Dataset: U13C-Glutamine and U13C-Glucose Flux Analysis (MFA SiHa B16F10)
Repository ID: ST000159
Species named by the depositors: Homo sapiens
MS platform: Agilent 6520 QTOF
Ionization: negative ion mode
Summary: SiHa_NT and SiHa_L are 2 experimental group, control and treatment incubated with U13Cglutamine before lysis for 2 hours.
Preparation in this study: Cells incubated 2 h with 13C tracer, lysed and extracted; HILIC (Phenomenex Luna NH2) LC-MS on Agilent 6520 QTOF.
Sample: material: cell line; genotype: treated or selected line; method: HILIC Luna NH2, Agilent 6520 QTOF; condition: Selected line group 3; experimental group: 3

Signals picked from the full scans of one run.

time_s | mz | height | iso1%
1188 | 461.291 | 1.1e3 | -
1188 | 285.098 | 1.0e3 | -
1189 | 196.994 | 1.4e3 | -
1190 | 150.944 | 2.4e3 | -
1190 | 250.871 | 1.6e3 | -
1190 | 263.012 | 1.5e3 | -
1190 | 432.261 | 1.0e3 | -
1191 | 276.863 | 1.4e3 | -
1191 | 447.038 | 1.2e3 | -
1193 | 249.019 | 1.6e3 | -
1193 | 254.959 | 1.1e3 | -
1194 | 230.906 | 1.5e3 | -
1194 | 157.123 | 1.2e3 | -
1194 | 233.046 | 1.0e3 | -
1195 | 480.981 | 1.3e3 | -
1195 | 195.032 | 1.1e3 | -
1197 | 541.912 | 2.3e3 | -
1197 | 337.898 | 1.6e3 | -
1197 | 250.875 | 1.1e3 | -
1198 | 322.043 | 2.4e3 | -
1198 | 294.884 | 1.7e3 | -
1198 | 247.041 | 1.0e3 | -
1199 | 503.955 | 3.0e3 | -
1199 | 557.891 | 2.2e3 | -
1199 | 251.963 | 2.0e3 | -
1199 | 344.030 | 1.6e3 | -
1199 | 424.974 | 1.4e3 | -
1199 | 134.968 | 1.3e3 | -
1199 | 299.466 | 1.0e3 | -
1199 | 271.098 | 1.0e3 | -
1200 | 544.933 | 2.4e3 | -
1200 | 638.877 | 1.3e3 | -
1200 | 155.060 | 1.3e3 | -
1200 | 407.021 | 1.2e3 | -
1200 | 560.878 | 1.1e3 | -
1200 | 639.882 | 1.1e3 | -
1200 | 271.882 | 1.0e3 | -
1201 | 214.910 | 2.0e3 | -
1201 | 328.048 | 1.5e3 | -
1201 | 518.939 | 1.1e3 | -
1201 | 382.549 | 1.0e3 | -
1202 | 285.046 | 1.2e3 | -
1203 | 521.929 | 2.3e3 | -
1203 | 523.932 | 1.8e3 | -
1203 | 372.041 | 1.4e3 | -
1203 | 410.018 | 1.2e3 | -
1203 | 201.024 | 1.1e3 | -
1204 | 338.896 | 1.2e3 | -
1204 | 271.094 | 1.1e3 | -
1204 | 407.016 | 1.0e3 | -
1204 | 382.542 | 9.8e2 | -
1204 | 533.977 | 9.8e2 | -
1205 | 484.970 | 3.2e3 | -
1205 | 323.030 | 2.8e3 | -
1205 | 276.877 | 2.0e3 | -
1205 | 541.918 | 1.9e3 | -
1205 | 782.039 | 1.3e3 | -
1205 | 260.865 | 1.2e3 | -
1205 | 445.968 | 1.1e3 | -
1205 | 236.993 | 1.1e3 | -
1206 | 486.986 | 3.7e3 | -
1206 | 524.937 | 2.4e3 | -
1206 | 485.976 | 2.3e3 | -
1206 | 248.972 | 2.3e3 | -
1206 | 564.939 | 2.0e3 | -
1206 | 286.912 | 1.9e3 | -
1206 | 513.000 | 1.7e3 | -
1206 | 596.830 | 1.5e3 | -
1206 | 208.070 | 1.1e3 | -
1207 | 744.083 | 2.5e3 | 29
1207 | 522.925 | 2.2e3 | -
1207 | 580.863 | 1.3e3 | -
1207 | 518.956 | 1.1e3 | -
1207 | 288.908 | 1.1e3 | -
1207 | 588.969 | 1.1e3 | -
1208 | 563.896 | 2.0e3 | -
1208 | 524.438 | 1.4e3 | -
1208 | 312.895 | 1.3e3 | -
1208 | 288.904 | 1.1e3 | -
1208 | 592.985 | 1.0e3 | -
1208 | 390.516 | 1.0e3 | -
1209 | 526.937 | 3.1e3 | -
1209 | 509.973 | 2.9e3 | -
1209 | 177.033 | 1.5e3 | -
1209 | 111.020 | 1.2e3 | -
1209 | 569.957 | 1.1e3 | -
1209 | 518.948 | 1.0e3 | -
1210 | 505.460 | 2.0e3 | -
1210 | 409.015 | 1.5e3 | -
1210 | 278.872 | 1.2e3 | -
1210 | 395.876 | 1.2e3 | -
1210 | 582.891 | 1.1e3 | -
1210 | 535.429 | 1.1e3 | -
1211 | 392.903 | 3.7e3 | 22
1211 | 529.959 | 3.0e3 | -
1211 | 270.931 | 2.6e3 | -
1211 | 350.855 | 2.2e3 | 35
1211 | 588.964 | 1.4e3 | -
1211 | 412.824 | 1.3e3 | -
1211 | 645.908 | 1.2e3 | -
1211 | 191.020 | 1.2e3 | -
1211 | 584.906 | 1.0e3 | -
1212 | 549.951 | 3.7e3 | -
1212 | 192.951 | 2.5e3 | -
1212 | 208.935 | 1.5e3 | -
1212 | 436.970 | 1.3e3 | -
1212 | 607.920 | 1.1e3 | -
1212 | 414.860 | 1.1e3 | -
1212 | 531.961 | 1.0e3 | -
1213 | 485.971 | 2.4e3 | -
1213 | 566.925 | 2.0e3 | -
1213 | 249.016 | 1.7e3 | -
1213 | 440.948 | 1.6e3 | -
1213 | 265.985 | 1.5e3 | -
1214 | 516.969 | 2.2e3 | 42
1214 | 272.090 | 1.7e3 | -
1214 | 666.914 | 1.4e3 | -
1214 | 645.915 | 1.1e3 | -
1214 | 252.964 | 1.0e3 | -
1214 | 537.942 | 1.0e3 | -
1215 | 158.926 | 3.5e3 | -
1215 | 546.945 | 2.4e3 | -
1215 | 195.032 | 2.0e3 | -
1215 | 350.458 | 1.3e3 | 55
1215 | 356.851 | 1.2e3 | -
1215 | 424.971 | 1.1e3 | -
1216 | 533.976 | 1.3e3 | -
1216 | 538.451 | 1.1e3 | -
1216 | 517.971 | 1.0e3 | -
1217 | 508.994 | 3.6e3 | -
1217 | 265.982 | 1.8e3 | -
1217 | 535.952 | 1.7e3 | -
1217 | 663.896 | 1.6e3 | -
1217 | 503.967 | 1.4e3 | -
1217 | 739.878 | 1.2e3 | 47
1217 | 271.096 | 1.0e3 | -
1218 | 547.940 | 2.6e3 | -
1218 | 530.966 | 1.5e3 | -
1218 | 302.464 | 1.3e3 | -
1219 | 351.074 | 2.4e3 | -
1219 | 603.897 | 1.9e3 | 54
1219 | 567.921 | 1.8e3 | -
1219 | 330.896 | 1.5e3 | -
1220 | 532.979 | 3.6e3 | 36
1220 | 570.940 | 2.0e3 | -
1220 | 1001.911 | 1.4e3 | -
1220 | 554.935 | 1.4e3 | -
1220 | 254.954 | 1.0e3 | -
1221 | 447.999 | 3.0e3 | -
1221 | 623.942 | 2.1e3 | -
1221 | 586.915 | 2.0e3 | -
1221 | 550.957 | 1.8e3 | -
1221 | 338.898 | 1.7e3 | -
1221 | 330.901 | 1.5e3 | -
1221 | 238.869 | 1.4e3 | -
1221 | 264.476 | 1.4e3 | -
1221 | 428.027 | 1.2e3 | -
1221 | 313.983 | 1.0e3 | -
1222 | 410.563 | 3.2e3 | 15
1222 | 625.935 | 1.6e3 | -
1222 | 699.857 | 1.5e3 | -
1222 | 463.976 | 1.3e3 | -
1222 | 589.969 | 1.0e3 | -
1223 | 294.888 | 2.8e3 | -
1223 | 311.469 | 1.8e3 | -
1223 | 348.838 | 1.2e3 | -
1223 | 592.991 | 1.1e3 | -
1223 | 208.071 | 1.1e3 | -
1223 | 372.866 | 1.0e3 | -
1223 | 159.893 | 9.9e2 | -
1224 | 432.041 | 1.2e3 | -
1225 | 254.881 | 1.5e3 | -
1225 | 397.863 | 1.4e3 | -
1225 | 254.959 | 1.0e3 | -
1225 | 135.049 | 9.8e2 | -
1226 | 354.857 | 2.3e3 | -
1226 | 382.550 | 1.0e3 | -
1227 | 176.895 | 3.4e3 | -
1227 | 312.894 | 1.4e3 | -
1227 | 312.983 | 1.4e3 | -
1227 | 488.977 | 1.3e3 | -
1227 | 398.867 | 1.2e3 | -
1227 | 208.932 | 1.0e3 | -
1228 | 214.915 | 2.4e3 | -
1228 | 273.883 | 2.2e3 | -
1230 | 285.049 | 1.2e3 | -
1230 | 233.040 | 1.1e3 | -
1231 | 1033.987 | 2.2e3 | -
1231 | 255.232 | 2.0e3 | -
1231 | 283.265 | 1.3e3 | -
1231 | 353.859 | 1.0e3 | -
1232 | 308.881 | 1.4e3 | -
1233 | 271.094 | 1.1e3 | -
1234 | 414.855 | 1.0e3 | -
1234 | 271.099 | 9.7e2 | -
1235 | 254.957 | 1.0e3 | -
1237 | 271.879 | 1.3e3 | -
1237 | 308.887 | 1.3e3 | -
1237 | 146.029 | 1.0e3 | -
1237 | 198.904 | 9.8e2 | -
1238 | 286.913 | 1.4e3 | -
1239 | 156.987 | 1.7e3 | -
1239 | 311.900 | 1.4e3 | -
1240 | 344.033 | 1.9e3 | -
1240 | 177.037 | 1.2e3 | -
1241 | 196.994 | 1.3e3 | -
1241 | 192.069 | 1.0e3 | -
1242 | 214.911 | 2.7e3 | -
1242 | 174.059 | 1.6e3 | -
1242 | 158.931 | 1.1e3 | -
1243 | 330.902 | 1.9e3 | -
1243 | 263.479 | 1.1e3 | -
1243 | 152.935 | 9.7e2 | -
1244 | 250.871 | 1.3e3 | -
1244 | 195.035 | 1.2e3 | -
1244 | 475.301 | 1.1e3 | -
1244 | 397.872 | 9.9e2 | -
1246 | 186.973 | 1.3e3 | -
1247 | 433.294 | 2.1e3 | -
1248 | 370.867 | 3.2e3 | -
1248 | 214.915 | 2.5e3 | -
1248 | 254.884 | 1.5e3 | -
1248 | 271.098 | 1.2e3 | -
1249 | 270.930 | 2.8e3 | -
1249 | 368.808 | 1.3e3 | -
1250 | 249.019 | 1.7e3 | -
1250 | 273.886 | 1.4e3 | -
1250 | 330.845 | 1.4e3 | -
1251 | 230.860 | 3.2e3 | -
1251 | 348.840 | 1.5e3 | -
1251 | 230.908 | 1.1e3 | -
1252 | 134.935 | 1.6e3 | -
1252 | 308.883 | 1.3e3 | -
1252 | 276.867 | 1.0e3 | -
1253 | 330.900 | 1.6e3 | -
1254 | 190.900 | 1.9e3 | -
1254 | 285.046 | 1.2e3 | -
1255 | 271.880 | 1.6e3 | -
1255 | 204.913 | 1.3e3 | -
1255 | 285.101 | 1.0e3 | -
1256 | 253.020 | 1.9e3 | -
1258 | 257.924 | 1.6e3 | -
1260 | 416.265 | 1.1e3 | -
1263 | 338.989 | 1.1e3 | -
1264 | 146.031 | 1.2e3 | -
1265 | 248.971 | 1.8e3 | -
1265 | 348.843 | 1.5e3 | -
1265 | 368.802 | 1.4e3 | -
1265 | 255.231 | 1.1e3 | -
1265 | 312.985 | 1.0e3 | -
1266 | 308.881 | 1.1e3 | -
1268 | 196.993 | 1.3e3 | -
1269 | 275.107 | 1.2e3 | -
1270 | 176.896 | 3.7e3 | -
1270 | 249.018 | 1.9e3 | -
1270 | 285.098 | 1.1e3 | -
1270 | 271.096 | 1.0e3 | -
1271 | 469.873 | 1.2e3 | -
1272 | 453.896 | 1.1e3 | -
1273 | 543.955 | 3.1e3 | 22
1273 | 431.915 | 2.3e3 | -
1273 | 211.914 | 1.4e3 | -
1273 | 348.845 | 1.2e3 | -
1273 | 177.036 | 1.1e3 | -
1273 | 391.954 | 1.1e3 | -
1273 | 285.048 | 1.0e3 | -
1274 | 214.910 | 2.7e3 | -
1274 | 523.990 | 1.1e3 | -
1275 | 330.898 | 1.9e3 | -
1275 | 581.917 | 1.6e3 | -
1275 | 415.937 | 1.3e3 | -
1275 | 134.969 | 1.2e3 | -
1275 | 390.953 | 1.2e3 | -
1275 | 254.953 | 1.1e3 | -
1275 | 260.915 | 1.1e3 | -
1275 | 586.933 | 1.0e3 | -
1276 | 559.938 | 3.0e3 | -
1276 | 257.927 | 1.6e3 | -
1276 | 527.999 | 1.6e3 | 49
1276 | 463.990 | 1.5e3 | -
1277 | 272.091 | 1.3e3 | -
1277 | 193.049 | 1.2e3 | -
1278 | 564.954 | 1.6e3 | -
1278 | 233.043 | 1.3e3 | -
1278 | 216.019 | 1.3e3 | -
1278 | 208.071 | 1.2e3 | -
1278 | 318.885 | 1.1e3 | -
1278 | 250.872 | 1.1e3 | -
1279 | 176.925 | 2.6e3 | -
1279 | 308.078 | 2.2e3 | -
1279 | 285.100 | 1.1e3 | -
1279 | 271.473 | 1.0e3 | -
1279 | 565.943 | 1.0e3 | 52
1280 | 442.016 | 3.2e3 | 24
1280 | 597.893 | 1.2e3 | -
1280 | 259.921 | 1.2e3 | -
1280 | 285.047 | 1.2e3 | -
1280 | 308.888 | 1.1e3 | -
1280 | 479.973 | 1.1e3 | -
1280 | 288.909 | 1.0e3 | -
1281 | 447.033 | 1.8e3 | -
1281 | 372.866 | 1.2e3 | -
1281 | 469.868 | 1.2e3 | -
1282 | 522.983 | 1.7e3 | -
1282 | 523.986 | 1.4e3 | -
1284 | 312.894 | 1.6e3 | -
1284 | 275.106 | 1.1e3 | -
1285 | 490.799 | 1.5e3 | -
1289 | 312.898 | 1.5e3 | -
1290 | 428.836 | 1.1e3 | -
1291 | 416.269 | 1.5e3 | 27
1291 | 250.871 | 9.9e2 | -
1292 | 348.849 | 1.5e3 | -
1292 | 318.889 | 1.3e3 | -
1293 | 214.913 | 3.7e3 | -
1293 | 364.890 | 9.9e2 | -
1295 | 174.059 | 1.9e3 | -
1295 | 330.845 | 1.7e3 | -
1296 | 236.865 | 2.4e3 | -
1296 | 196.993 | 1.3e3 | -
1296 | 276.874 | 1.3e3 | -
1296 | 157.123 | 1.1e3 | -
1296 | 271.096 | 1.0e3 | -
1296 | 146.031 | 9.9e2 | -
1297 | 253.021 | 1.6e3 | -
1297 | 141.016 | 1.2e3 | -
1298 | 198.957 | 1.0e3 | -
1299 | 272.091 | 1.4e3 | -
1300 | 174.061 | 1.7e3 | -
1301 | 354.856 | 1.3e3 | -
1302 | 447.275 | 1.4e3 | -
1303 | 285.097 | 1.2e3 | -
1304 | 248.973 | 1.5e3 | -
1304 | 332.865 | 1.1e3 | -
1307 | 275.108 | 1.1e3 | -
1308 | 312.898 | 2.1e3 | -
1308 | 330.898 | 1.9e3 | -
1308 | 249.019 | 1.6e3 | -
1308 | 475.303 | 1.2e3 | -
1311 | 456.831 | 2.0e3 | -
1311 | 193.050 | 1.2e3 | -
1311 | 146.029 | 1.0e3 | -
1313 | 318.886 | 1.4e3 | -
1314 | 211.915 | 1.6e3 | -
1315 | 272.089 | 1.6e3 | -
1317 | 254.958 | 1.3e3 | -
1318 | 193.904 | 1.2e3 | -
1318 | 177.038 | 1.2e3 | -
1319 | 350.860 | 3.2e3 | -
1319 | 176.977 | 1.6e3 | -
1319 | 248.971 | 1.3e3 | -
1319 | 276.874 | 1.1e3 | -
1319 | 175.957 | 9.7e2 | -
1322 | 177.033 | 1.0e3 | -
1324 | 255.233 | 1.0e3 | -
1325 | 257.925 | 2.3e3 | -
1325 | 428.836 | 1.2e3 | -
1326 | 188.902 | 3.0e3 | -
1326 | 368.804 | 1.1e3 | -
1327 | 364.891 | 1.2e3 | -
1327 | 157.123 | 1.0e3 | -
1329 | 312.896 | 2.4e3 | -
1329 | 193.045 | 1.0e3 | -
1330 | 288.909 | 1.4e3 | -
1331 | 286.912 | 2.6e3 | -
1331 | 191.020 | 1.1e3 | -
1331 | 956.969 | 9.9e2 | -
1332 | 249.019 | 1.5e3 | -
1332 | 275.106 | 1.2e3 | -
1333 | 253.021 | 1.9e3 | -
1333 | 196.991 | 9.9e2 | -
1334 | 259.921 | 1.9e3 | -
1334 | 208.934 | 1.8e3 | -
1335 | 271.881 | 1.5e3 | -
1335 | 436.969 | 1.4e3 | -
1337 | 195.033 | 1.5e3 | -
1338 | 276.879 | 1.3e3 | -
1338 | 332.863 | 1.2e3 | -
1339 | 236.866 | 1.6e3 | -
1340 | 260.919 | 1.6e3 | -
1340 | 275.883 | 1.2e3 | -
1341 | 176.978 | 1.7e3 | -
1341 | 254.956 | 1.3e3 | -
1341 | 177.037 | 1.3e3 | -
1341 | 432.829 | 1.2e3 | 35
1341 | 196.993 | 1.1e3 | -
1341 | 193.048 | 9.9e2 | -
1344 | 449.290 | 1.4e3 | -
1344 | 264.008 | 1.0e3 | -
1346 | 176.928 | 2.4e3 | -
1346 | 168.963 | 1.1e3 | -
1347 | 312.986 | 1.2e3 | -
1347 | 339.899 | 1.1e3 | -
1348 | 150.941 | 1.5e3 | -
1349 | 150.943 | 1.8e3 | -
1350 | 236.862 | 1.4e3 | -
1350 | 285.046 | 1.3e3 | -
1351 | 491.802 | 1.1e3 | -
1352 | 195.032 | 1.9e3 | -
1352 | 533.811 | 1.6e3 | -
